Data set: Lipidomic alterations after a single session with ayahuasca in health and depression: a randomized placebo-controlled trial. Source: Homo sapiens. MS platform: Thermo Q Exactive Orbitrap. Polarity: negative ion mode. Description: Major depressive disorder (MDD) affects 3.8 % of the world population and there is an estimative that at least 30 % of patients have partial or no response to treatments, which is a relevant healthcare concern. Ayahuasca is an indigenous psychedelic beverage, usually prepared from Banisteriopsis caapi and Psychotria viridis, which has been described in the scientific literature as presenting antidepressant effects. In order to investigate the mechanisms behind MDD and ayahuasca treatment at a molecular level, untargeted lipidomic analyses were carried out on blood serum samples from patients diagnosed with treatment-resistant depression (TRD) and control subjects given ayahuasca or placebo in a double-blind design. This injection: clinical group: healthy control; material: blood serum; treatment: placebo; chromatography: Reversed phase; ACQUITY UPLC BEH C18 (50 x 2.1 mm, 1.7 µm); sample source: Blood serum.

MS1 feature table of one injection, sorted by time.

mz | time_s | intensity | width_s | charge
521.8433 | 18 | 1.9e5 | 19 | -
113.0608 | 18 | 1.1e5 | 3 | -
353.8568 | 19 | 1.1e5 | 14 | -
357.0073 | 19 | 8.7e4 | 7 | -
509.8121 | 19 | 3.2e5 | 25 | -
445.8627 | 19 | 2.6e5 | 18 | -
510.8098 | 19 | 2.5e5 | 22 | 1
446.8607 | 19 | 1.7e5 | 17 | -
373.8648 | 19 | 1.5e5 | 20 | -
312.9065 | 19 | 1.1e5 | 21 | -
427.8522 | 19 | 1.0e5 | 13 | -
573.8049 | 19 | 8.5e4 | 24 | -
203.0925 | 19 | 8.5e4 | 9 | -
350.8604 | 20 | 3.8e5 | 19 | -
552.7663 | 20 | 1.7e5 | 20 | -
598.8206 | 20 | 1.7e5 | 16 | -
451.2916 | 20 | 1.5e5 | 25 | -
227.1289 | 20 | 1.1e5 | 18 | -
436.8583 | 20 | 1.0e5 | 28 | -
329.1605 | 20 | 9.9e4 | 27 | -
275.8795 | 20 | 8.6e4 | 6 | -
484.9134 | 20 | 8.3e4 | 14 | -
432.9878 | 21 | 1.2e5 | 23 | -
503.8325 | 21 | 8.5e4 | 13 | -
330.9557 | 21 | 5.0e5 | 22 | -
414.8708 | 21 | 4.8e5 | 20 | -
628.7464 | 21 | 3.7e5 | 24 | -
522.8406 | 21 | 2.7e5 | 20 | -
450.8431 | 21 | 1.6e5 | 22 | -
568.8283 | 21 | 1.2e5 | 8 | -
428.8376 | 21 | 1.2e5 | 17 | -
388.8793 | 21 | 9.6e4 | 14 | -
426.8527 | 22 | 3.9e5 | 20 | -
358.9516 | 22 | 2.7e5 | 24 | -
425.8557 | 22 | 2.4e5 | 15 | -
504.8305 | 22 | 1.3e5 | 17 | -
572.8051 | 23 | 1.9e5 | 32 | -
178.0953 | 23 | 1.1e5 | 14 | -
406.9360 | 24 | 2.8e5 | 22 | 1
275.9712 | 24 | 1.2e5 | 32 | -
360.9485 | 24 | 1.6e5 | 19 | -
315.9350 | 24 | 1.3e5 | 15 | -
378.9407 | 24 | 1.0e5 | 21 | -
370.9228 | 24 | 8.8e4 | 21 | -
690.7110 | 24 | 8.1e4 | 17 | -
413.8734 | 25 | 2.4e5 | 18 | -
502.8334 | 25 | 2.1e5 | 17 | -
766.6901 | 25 | 1.1e5 | 18 | -
490.8513 | 26 | 2.8e5 | 20 | 1
350.8723 | 26 | 1.5e5 | 15 | -
452.8732 | 26 | 1.2e5 | 16 | -
600.8184 | 26 | 1.0e5 | 14 | -
236.9531 | 26 | 3.2e5 | 22 | -
237.9503 | 26 | 2.6e5 | 23 | -
432.8320 | 28 | 2.6e5 | 26 | -
408.9331 | 28 | 1.8e5 | 20 | -
529.8518 | 28 | 1.4e5 | 12 | -
549.8598 | 28 | 1.3e5 | 7 | -
393.9040 | 29 | 4.5e5 | 15 | -
550.7689 | 29 | 4.2e5 | 22 | -
433.9551 | 29 | 2.4e5 | 12 | -
435.8608 | 29 | 1.6e5 | 28 | -
376.9440 | 29 | 1.6e5 | 15 | -
394.8632 | 29 | 1.5e5 | 21 | -
470.8279 | 29 | 9.9e4 | 19 | -
299.1499 | 29 | 8.6e4 | 8 | -
449.8454 | 29 | 2.0e5 | 24 | -
230.9346 | 29 | 1.5e5 | 14 | -
630.7433 | 29 | 1.5e5 | 24 | -
298.9660 | 29 | 8.1e4 | 22 | -
451.8750 | 30 | 2.7e5 | 14 | -
547.8628 | 30 | 2.7e5 | 12 | 1
625.8398 | 30 | 1.2e5 | 11 | -
273.0981 | 30 | 8.9e4 | 15 | -
183.0330 | 30 | 8.7e4 | 21 | -
357.9742 | 30 | 8.2e4 | 9 | -
218.9633 | 31 | 9.6e4 | 38 | -
574.8028 | 31 | 8.2e4 | 14 | -
190.8945 | 32 | 2.0e5 | 12 | -
767.6899 | 32 | 8.4e4 | 11 | -
188.8975 | 32 | 2.8e5 | 20 | -
688.7128 | 32 | 1.9e5 | 26 | 1
471.8821 | 32 | 1.5e5 | 14 | 1
332.8838 | 32 | 1.2e5 | 28 | -
296.9199 | 32 | 1.1e5 | 16 | -
356.9766 | 33 | 1.5e5 | 19 | -
376.8914 | 33 | 1.0e5 | 26 | -
394.9033 | 33 | 9.0e4 | 13 | -
385.9704 | 34 | 1.8e5 | 16 | -
163.0400 | 34 | 1.0e5 | 28 | -
307.9931 | 36 | 3.6e5 | 18 | -
458.0098 | 36 | 1.5e5 | 13 | -
452.0720 | 36 | 1.3e5 | 22 | -
489.2478 | 36 | 1.2e5 | 7 | -
546.2589 | 37 | 2.2e5 | 12 | 1
512.8384 | 37 | 1.5e5 | 32 | -
654.8079 | 37 | 1.1e5 | 16 | -
390.3123 | 37 | 8.9e4 | 20 | -
543.2837 | 37 | 8.1e4 | 15 | -
125.8995 | 37 | 1.6e5 | 7 | -
494.8279 | 37 | 1.4e5 | 30 | 1
209.9690 | 38 | 4.7e5 | 12 | -
375.8939 | 38 | 2.4e5 | 26 | -
130.9921 | 39 | 3.0e5 | 12 | -
316.9245 | 39 | 1.3e5 | 8 | -
470.2794 | 39 | 1.2e5 | 7 | -
172.9506 | 39 | 1.0e5 | 19 | -
382.0294 | 39 | 1.0e5 | 15 | -
696.7717 | 40 | 1.1e5 | 6 | -
146.9598 | 40 | 1.0e5 | 4 | -
159.1025 | 40 | 8.9e4 | 28 | -
238.0773 | 40 | 3.3e5 | 4 | 2
617.7366 | 40 | 2.0e5 | 7 | -
148.9701 | 40 | 1.6e5 | 9 | -
302.0100 | 40 | 1.1e5 | 4 | -
474.8538 | 41 | 1.7e5 | 14 | -
255.9604 | 41 | 1.2e5 | 20 | -
246.0747 | 41 | 1.0e5 | 5 | -
396.9306 | 42 | 2.5e5 | 9 | -
414.8868 | 42 | 2.2e5 | 12 | -
336.9093 | 42 | 1.7e5 | 7 | -
143.9914 | 42 | 1.3e5 | 5 | -
256.9579 | 42 | 9.5e4 | 16 | -
418.9128 | 42 | 9.4e4 | 7 | -
125.0431 | 42 | 9.2e4 | 18 | -
336.9641 | 43 | 1.9e5 | 9 | -
276.9429 | 43 | 1.5e5 | 8 | -
396.8762 | 43 | 1.0e5 | 12 | -
387.0259 | 43 | 8.2e4 | 4 | -
140.9128 | 43 | 2.6e5 | 14 | -
141.0111 | 43 | 2.5e5 | 10 | -
519.2397 | 43 | 1.7e5 | 9 | -
142.9097 | 43 | 1.6e5 | 22 | -
290.8834 | 43 | 8.8e4 | 15 | -
332.8592 | 44 | 2.4e5 | 4 | -
212.9357 | 44 | 2.3e5 | 5 | -
330.8612 | 44 | 2.1e5 | 4 | -
195.9996 | 45 | 5.0e5 | 3 | -
167.8366 | 45 | 4.9e5 | 5 | -
181.0003 | 45 | 4.4e5 | 4 | -
425.0531 | 45 | 3.6e5 | 5 | 1
132.9002 | 45 | 3.1e5 | 4 | -
171.8315 | 45 | 2.9e5 | 5 | -
140.9864 | 45 | 2.1e5 | 4 | -
218.9966 | 45 | 1.7e5 | 5 | -
251.9808 | 45 | 1.6e5 | 9 | -
199.0110 | 45 | 1.6e5 | 4 | -
197.0818 | 45 | 1.4e5 | 6 | -
323.0210 | 45 | 1.3e5 | 6 | -
229.0716 | 45 | 1.3e5 | 4 | -
195.8106 | 45 | 1.3e5 | 4 | -
205.0718 | 45 | 1.2e5 | 3 | -
254.9815 | 45 | 1.1e5 | 3 | -
241.0719 | 45 | 1.1e5 | 6 | -
387.1658 | 45 | 1.1e5 | 5 | -
231.1235 | 45 | 9.2e4 | 3 | -
341.1606 | 45 | 9.0e4 | 6 | -
216.9092 | 45 | 4.8e5 | 4 | -
245.1029 | 45 | 4.7e5 | 4 | -
383.1536 | 45 | 4.4e5 | 4 | -
437.1450 | 45 | 3.9e5 | 4 | -
176.9006 | 45 | 3.9e5 | 6 | -
133.9917 | 45 | 3.3e5 | 4 | -
191.0197 | 45 | 3.2e5 | 4 | -
292.8179 | 45 | 3.2e5 | 4 | -
243.0872 | 45 | 3.1e5 | 4 | -
203.0020 | 45 | 3.0e5 | 4 | -
129.0194 | 45 | 2.9e5 | 5 | -
202.9970 | 45 | 2.9e5 | 5 | -
147.0299 | 45 | 2.8e5 | 5 | -
161.0455 | 45 | 2.7e5 | 5 | -
137.8918 | 45 | 2.5e5 | 4 | -
207.0119 | 45 | 2.5e5 | 5 | -
257.1030 | 45 | 2.4e5 | 5 | -
197.8080 | 45 | 2.3e5 | 3 | -
115.0037 | 45 | 2.2e5 | 5 | -
203.0562 | 45 | 2.2e5 | 6 | -
214.8744 | 45 | 2.0e5 | 4 | -
281.9735 | 45 | 2.0e5 | 7 | -
152.9862 | 45 | 1.9e5 | 3 | -
215.1287 | 45 | 1.9e5 | 6 | -
229.1080 | 45 | 1.8e5 | 5 | -
567.2072 | 45 | 1.8e5 | 3 | -
203.0925 | 45 | 1.8e5 | 9 | -
153.8685 | 45 | 1.7e5 | 3 | -
217.0715 | 45 | 1.7e5 | 6 | -
162.8391 | 45 | 1.7e5 | 3 | -
350.7764 | 45 | 1.6e5 | 4 | -
174.0407 | 45 | 1.6e5 | 3 | -
273.0980 | 45 | 1.6e5 | 6 | -
385.1686 | 45 | 1.6e5 | 4 | -
376.7904 | 45 | 1.5e5 | 4 | -
153.0192 | 45 | 1.4e5 | 5 | -
410.7323 | 45 | 1.4e5 | 4 | -
357.0073 | 45 | 1.4e5 | 7 | -
204.9939 | 45 | 1.4e5 | 4 | -
160.8420 | 45 | 1.4e5 | 4 | -
177.0403 | 45 | 1.4e5 | 6 | -
434.7486 | 45 | 1.2e5 | 3 | -
697.2712 | 45 | 1.2e5 | 8 | -
112.9994 | 45 | 1.2e5 | 4 | -
354.7703 | 45 | 1.2e5 | 4 | -
126.9871 | 45 | 1.2e5 | 4 | -
271.1188 | 45 | 1.2e5 | 7 | -
443.2425 | 45 | 1.2e5 | 4 | -
247.0819 | 45 | 1.2e5 | 4 | -
296.8500 | 45 | 1.2e5 | 3 | -
213.0768 | 45 | 1.1e5 | 4 | -
213.1132 | 45 | 1.1e5 | 13 | -
257.1394 | 45 | 1.1e5 | 17 | -
194.9884 | 45 | 1.0e5 | 9 | -
296.8117 | 45 | 1.0e5 | 4 | -
255.1239 | 45 | 9.9e4 | 18 | -
294.1792 | 45 | 9.3e4 | 6 | -
320.8287 | 45 | 9.1e4 | 3 | -
201.1132 | 46 | 5.0e5 | 5 | -
131.0350 | 46 | 4.4e5 | 5 | -
182.0320 | 46 | 4.4e5 | 6 | -
192.9585 | 46 | 4.3e5 | 5 | -
266.8039 | 46 | 4.3e5 | 4 | -
165.0192 | 46 | 4.0e5 | 5 | -
213.0223 | 46 | 3.9e5 | 4 | -
132.9543 | 46 | 3.8e5 | 4 | -
270.7979 | 46 | 3.6e5 | 5 | -
294.8149 | 46 | 3.3e5 | 4 | -
212.8773 | 46 | 2.9e5 | 4 | -
220.9414 | 46 | 2.8e5 | 4 | -
318.8317 | 46 | 2.6e5 | 4 | -
201.0767 | 46 | 2.3e5 | 6 | -
260.8732 | 46 | 2.1e5 | 5 | -
352.7733 | 46 | 2.1e5 | 4 | -
194.9275 | 46 | 2.1e5 | 3 | -
199.0613 | 46 | 2.0e5 | 4 | -
230.0166 | 46 | 2.0e5 | 4 | -
385.1504 | 46 | 1.9e5 | 4 | -
243.1599 | 46 | 1.8e5 | 5 | -
243.1237 | 46 | 1.7e5 | 9 | -
175.0610 | 46 | 1.7e5 | 4 | -
168.9141 | 46 | 1.7e5 | 4 | -
217.1080 | 46 | 1.6e5 | 8 | -
468.6902 | 46 | 1.6e5 | 4 | -
159.0298 | 46 | 1.6e5 | 3 | -
219.0873 | 46 | 1.4e5 | 4 | -
141.0920 | 46 | 1.4e5 | 8 | -
253.1444 | 46 | 1.4e5 | 5 | -
229.1444 | 46 | 1.4e5 | 6 | -
259.0823 | 46 | 1.4e5 | 4 | -
227.1290 | 46 | 1.3e5 | 8 | -
287.1139 | 46 | 1.3e5 | 5 | -
194.9556 | 46 | 1.3e5 | 5 | -
470.6874 | 46 | 1.2e5 | 3 | -
301.1292 | 46 | 1.2e5 | 8 | -
526.6488 | 46 | 1.2e5 | 4 | -
317.1240 | 46 | 1.1e5 | 4 | -
275.1137 | 46 | 1.0e5 | 4 | -
259.1550 | 46 | 1.0e5 | 10 | -
153.0921 | 46 | 9.3e4 | 9 | -
219.0510 | 46 | 9.2e4 | 3 | -
431.2285 | 46 | 8.7e4 | 7 | -
143.0349 | 46 | 8.3e4 | 26 | -
357.1916 | 46 | 8.2e4 | 33 | -
268.8009 | 47 | 5.0e5 | 5 | -
215.0923 | 47 | 3.6e5 | 6 | -
210.9384 | 47 | 3.4e5 | 5 | -
231.0872 | 47 | 2.5e5 | 5 | -
227.0925 | 47 | 2.5e5 | 4 | -
146.0458 | 47 | 2.4e5 | 3 | -
351.1214 | 47 | 2.2e5 | 4 | -
259.1187 | 47 | 2.1e5 | 4 | -
178.0509 | 47 | 2.0e5 | 3 | -
273.1345 | 47 | 1.9e5 | 6 | -
222.9383 | 47 | 1.9e5 | 4 | -
326.7592 | 47 | 1.8e5 | 4 | -
289.1294 | 47 | 1.7e5 | 4 | -
328.7564 | 47 | 1.6e5 | 4 | -
413.1997 | 47 | 1.6e5 | 4 | -
229.0538 | 47 | 1.5e5 | 3 | -
224.9795 | 47 | 1.5e5 | 4 | -
324.7623 | 47 | 1.2e5 | 4 | -
178.8976 | 47 | 1.2e5 | 4 | -
257.1759 | 47 | 1.1e5 | 5 | -
201.0404 | 47 | 1.0e5 | 5 | -
384.7179 | 47 | 9.6e4 | 4 | -
247.1183 | 47 | 8.5e4 | 6 | -
401.2179 | 47 | 8.3e4 | 15 | -
178.9631 | 48 | 4.8e5 | 7 | -
256.9194 | 48 | 4.6e5 | 6 | -
315.1449 | 48 | 3.8e5 | 5 | -
397.2051 | 48 | 3.7e5 | 3 | -
181.0506 | 48 | 3.1e5 | 4 | -
171.0662 | 48 | 2.5e5 | 4 | -
267.1238 | 48 | 2.3e5 | 4 | -
445.2077 | 48 | 2.1e5 | 5 | -
198.9754 | 48 | 1.6e5 | 6 | -
127.0764 | 48 | 1.5e5 | 9 | -
335.0493 | 48 | 1.4e5 | 4 | -
359.1711 | 48 | 9.1e4 | 41 | -
345.1554 | 48 | 8.6e4 | 42 | -
469.8853 | 48 | 4.8e5 | 2 | -
290.9058 | 48 | 4.5e5 | 4 | -
430.8350 | 48 | 4.2e5 | 2 | -
508.8123 | 48 | 3.6e5 | 2 | -
380.0325 | 48 | 3.5e5 | 34 | -
295.9202 | 48 | 2.9e5 | 2 | -
269.9009 | 48 | 2.6e5 | 3 | -
290.8835 | 48 | 1.6e5 | 4 | -
230.9163 | 48 | 1.5e5 | 6 | -
350.8500 | 48 | 1.3e5 | 6 | -
236.9531 | 48 | 8.6e4 | 4 | -
113.0244 | 48 | 8.3e4 | 7 | -
141.0109 | 49 | 4.4e5 | 5 | -
185.0819 | 49 | 4.2e5 | 7 | -
282.9482 | 49 | 1.9e5 | 7 | -
213.0127 | 49 | 1.3e5 | 3 | -
362.9816 | 49 | 8.9e4 | 15 | -
117.0558 | 50 | 2.8e5 | 7 | -
159.1025 | 50 | 1.9e5 | 5 | -
213.0256 | 50 | 1.8e5 | 47 | -
131.0713 | 50 | 1.7e5 | 10 | -
188.0717 | 50 | 1.1e5 | 4 | -
145.0869 | 50 | 1.0e5 | 19 | -
214.1448 | 50 | 8.7e4 | 3 | -
140.9728 | 51 | 2.1e5 | 5 | -
149.0607 | 51 | 1.5e5 | 6 | -
301.1208 | 51 | 1.4e5 | 5 | -
146.9709 | 51 | 1.4e5 | 7 | -
248.0799 | 51 | 1.3e5 | 11 | -
146.9595 | 51 | 1.3e5 | 4 | -
125.0431 | 51 | 1.1e5 | 68 | -
255.1028 | 51 | 8.9e4 | 4 | -
228.1603 | 51 | 3.5e5 | 4 | -
556.8565 | 51 | 1.7e5 | 25 | -
187.1340 | 51 | 1.3e5 | 15 | -
163.0764 | 51 | 1.1e5 | 5 | -
165.0408 | 51 | 8.1e4 | 29 | -
311.1402 | 52 | 4.2e5 | 6 | 1
356.9759 | 52 | 1.4e5 | 64 | -
309.1705 | 52 | 1.3e5 | 4 | -
165.0920 | 53 | 4.9e5 | 5 | -
209.9689 | 53 | 4.0e5 | 7 | -
144.0277 | 53 | 2.0e5 | 7 | -
449.1498 | 53 | 1.7e5 | 4 | -
146.9719 | 53 | 1.6e5 | 6 | -
103.0401 | 53 | 1.3e5 | 10 | -
173.1182 | 53 | 1.1e5 | 9 | -
263.0125 | 53 | 1.1e5 | 26 | -
351.1341 | 53 | 9.2e4 | 4 | -
168.9993 | 53 | 9.0e4 | 33 | -
220.1465 | 53 | 8.3e4 | 4 | -
269.1313 | 53 | 4.5e5 | 4 | 1
375.1787 | 53 | 4.2e5 | 4 | 1
236.1053 | 53 | 3.8e5 | 4 | -
146.9827 | 53 | 2.6e5 | 4 | -
141.0611 | 53 | 2.3e5 | 6 | -
197.9631 | 53 | 1.8e5 | 7 | -
146.9599 | 53 | 1.6e5 | 7 | -
378.1531 | 53 | 1.5e5 | 4 | -
155.1077 | 53 | 8.3e4 | 32 | -
239.1289 | 54 | 4.0e5 | 5 | 1
221.1545 | 54 | 2.6e5 | 4 | -
566.1570 | 54 | 2.4e5 | 4 | -
291.0076 | 54 | 1.7e5 | 29 | -
195.1389 | 54 | 1.6e5 | 4 | -
277.1558 | 54 | 1.5e5 | 6 | -
539.1384 | 54 | 1.4e5 | 4 | -
469.0290 | 54 | 1.3e5 | 17 | -
201.0380 | 54 | 1.3e5 | 4 | -
230.0280 | 54 | 1.3e5 | 6 | -
340.9666 | 54 | 1.1e5 | 6 | -
257.0519 | 54 | 9.4e4 | 11 | -
537.3465 | 54 | 9.2e4 | 33 | -
327.0003 | 54 | 8.4e4 | 29 | -
263.1400 | 54 | 8.4e4 | 4 | -
199.0527 | 54 | 8.1e4 | 7 | -
274.9717 | 55 | 4.4e5 | 65 | -
404.1044 | 55 | 4.3e5 | 4 | -
151.0260 | 55 | 3.5e5 | 4 | -
377.0854 | 55 | 3.3e5 | 5 | -
563.1828 | 55 | 2.2e5 | 5 | -
262.9895 | 55 | 2.2e5 | 8 | -
503.1618 | 55 | 1.7e5 | 4 | -
665.2143 | 55 | 1.4e5 | 5 | -
243.1712 | 55 | 1.3e5 | 6 | -
440.9489 | 55 | 1.2e5 | 25 | -
141.0259 | 55 | 1.1e5 | 18 | -
229.1556 | 55 | 1.0e5 | 4 | -
379.0823 | 55 | 8.9e4 | 5 | -
341.1086 | 56 | 2.8e5 | 4 | -
358.9453 | 56 | 2.7e5 | 27 | -
168.0196 | 56 | 1.4e5 | 50 | -
247.0136 | 56 | 8.9e4 | 8 | -
456.8429 | 56 | 8.7e4 | 38 | -
474.8537 | 56 | 2.2e5 | 64 | -
401.1297 | 56 | 1.2e5 | 4 | -
148.9910 | 56 | 9.8e4 | 4 | -
118.0411 | 56 | 9.3e4 | 66 | -
243.0622 | 57 | 2.9e5 | 5 | -
131.0350 | 57 | 2.6e5 | 5 | -
149.0454 | 57 | 2.0e5 | 4 | -
263.0180 | 57 | 1.4e5 | 4 | -
